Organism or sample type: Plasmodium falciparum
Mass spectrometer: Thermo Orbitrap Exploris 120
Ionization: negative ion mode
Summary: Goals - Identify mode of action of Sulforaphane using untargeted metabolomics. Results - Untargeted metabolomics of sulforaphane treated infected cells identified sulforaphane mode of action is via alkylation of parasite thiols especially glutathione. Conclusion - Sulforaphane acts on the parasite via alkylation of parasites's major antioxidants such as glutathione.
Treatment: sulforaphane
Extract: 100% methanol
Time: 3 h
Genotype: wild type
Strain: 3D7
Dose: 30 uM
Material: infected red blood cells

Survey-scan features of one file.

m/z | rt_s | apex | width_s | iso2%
170.997 | 1063 | 1.5e6 | 4 | -
194.906 | 1063 | 1.3e6 | 6 | -
208.935 | 1063 | 1.3e6 | 4 | -
232.925 | 1063 | 9.4e5 | 4 | -
294.179 | 1068 | 2.0e6 | 13 | -
94.981 | 1071 | 6.4e6 | 10 | -
487.306 | 1072 | 2.9e6 | 10 | 30
385.172 | 1072 | 8.3e5 | 16 | 10
192.083 | 1073 | 1.4e6 | 9 | -
185.075 | 1073 | 9.0e5 | 10 | -
94.981 | 1077 | 9.8e6 | 5 | -
144.965 | 1078 | 1.1e7 | 6 | -
514.324 | 1078 | 1.0e7 | 14 | 5
76.970 | 1079 | 8.3e5 | 12 | -
114.936 | 1081 | 2.8e6 | 7 | -
114.936 | 1084 | 3.9e6 | 4 | -
235.121 | 1084 | 1.0e6 | 28 | -
199.170 | 1086 | 3.7e6 | 12 | -
81.059 | 1086 | 2.1e6 | 9 | -
717.485 | 1086 | 1.4e6 | 26 | -
182.009 | 1086 | 9.3e5 | 11 | -
307.211 | 1086 | 8.3e5 | 16 | -
237.124 | 1087 | 9.1e5 | 24 | -
255.233 | 1088 | 3.4e7 | 20 | -
114.936 | 1088 | 8.4e6 | 4 | 45
759.560 | 1088 | 1.2e6 | 22 | -
788.546 | 1088 | 1.1e6 | 26 | -
353.200 | 1088 | 8.9e5 | 15 | -
277.184 | 1089 | 7.8e7 | 13 | 4
729.521 | 1089 | 5.2e7 | 18 | 9
227.202 | 1089 | 4.9e7 | 15 | 1
291.200 | 1089 | 4.5e7 | 15 | 4
513.329 | 1089 | 2.3e7 | 21 | -
305.216 | 1089 | 1.9e7 | 16 | -
391.285 | 1089 | 6.3e6 | 9 | 3
679.504 | 1089 | 3.3e6 | 19 | -
741.504 | 1089 | 2.3e6 | 20 | -
319.231 | 1089 | 1.8e6 | 16 | -
389.270 | 1089 | 1.3e6 | 13 | -
81.170 | 1089 | 1.0e6 | 15 | -
503.353 | 1090 | 4.2e6 | 13 | 5
265.148 | 1090 | 1.8e6 | 16 | -
955.689 | 1091 | 4.1e6 | 16 | 18
969.705 | 1092 | 2.5e6 | 17 | -
517.368 | 1092 | 2.2e6 | 16 | 6
205.160 | 1092 | 1.3e6 | 35 | -
677.497 | 1092 | 3.7e7 | 19 | -
743.537 | 1092 | 3.0e7 | 23 | 9
757.552 | 1092 | 1.2e7 | 25 | -
514.334 | 1092 | 5.1e6 | 16 | -
75.278 | 1092 | 1.8e6 | 19 | -
82.616 | 1092 | 1.5e6 | 22 | -
91.022 | 1092 | 1.1e6 | 64 | -
531.384 | 1092 | 1.0e6 | 16 | -
983.720 | 1092 | 1.0e6 | 18 | 23
451.329 | 1093 | 6.1e7 | 21 | 4
225.161 | 1093 | 2.8e7 | 24 | 1
739.498 | 1093 | 2.4e7 | 20 | -
114.936 | 1093 | 1.3e7 | 7 | -
203.869 | 1093 | 4.3e6 | 7 | -
399.250 | 1093 | 2.8e6 | 20 | -
771.568 | 1093 | 1.3e6 | 24 | -
716.524 | 1093 | 1.2e6 | 40 | -
82.167 | 1093 | 1.2e6 | 19 | -
123.902 | 1094 | 1.9e6 | 32 | -
116.934 | 1095 | 5.8e6 | 12 | -
114.936 | 1097 | 1.2e7 | 11 | -
130.931 | 1097 | 2.6e6 | 13 | -
132.929 | 1097 | 1.2e6 | 18 | -
196.867 | 1100 | 1.8e6 | 7 | -
207.865 | 1100 | 1.1e6 | 17 | -
203.869 | 1102 | 6.5e6 | 15 | 87
212.835 | 1102 | 2.5e6 | 28 | -
294.800 | 1102 | 2.1e6 | 15 | 43
292.802 | 1102 | 1.6e6 | 15 | -
283.801 | 1102 | 9.9e5 | 16 | -
214.833 | 1103 | 2.5e6 | 30 | -
303.765 | 1103 | 9.4e5 | 20 | -
487.306 | 1104 | 3.0e6 | 11 | -
130.931 | 1104 | 2.5e6 | 11 | -
194.869 | 1107 | 2.4e6 | 23 | -
820.571 | 1107 | 1.4e6 | 56 | -
285.799 | 1107 | 1.4e6 | 19 | 44
294.765 | 1107 | 1.2e6 | 16 | -
203.834 | 1107 | 8.8e5 | 23 | -
205.832 | 1107 | 8.7e5 | 22 | -
873.671 | 1112 | 1.3e6 | 90 | -
182.989 | 1114 | 1.0e6 | 30 | -
89.024 | 1117 | 9.5e5 | 9 | -
848.603 | 1118 | 1.1e6 | 76 | -
116.934 | 1125 | 1.2e6 | 10 | -
182.989 | 1125 | 1.2e6 | 13 | -
91.022 | 1125 | 1.0e6 | 7 | -
89.024 | 1128 | 9.1e5 | 19 | -
182.989 | 1135 | 1.2e6 | 7 | -
91.022 | 1135 | 9.8e5 | 5 | -
182.989 | 1139 | 1.2e6 | 12 | -
91.022 | 1139 | 9.4e5 | 5 | -
98.949 | 1143 | 1.8e6 | 13 | -
551.285 | 1144 | 2.5e6 | 14 | 31
89.024 | 1145 | 8.4e5 | 6 | -
182.989 | 1150 | 1.1e6 | 10 | -
91.022 | 1150 | 9.8e5 | 4 | -
114.936 | 1157 | 1.0e6 | 6 | -
89.024 | 1157 | 9.3e5 | 27 | -
91.022 | 1162 | 1.1e6 | 14 | -
91.022 | 1169 | 1.1e6 | 17 | -
89.024 | 1202 | 8.8e5 | 28 | -
91.022 | 1222 | 1.1e6 | 31 | -
91.022 | 1237 | 1.1e6 | 7 | -
91.022 | 1241 | 9.4e5 | 5 | -
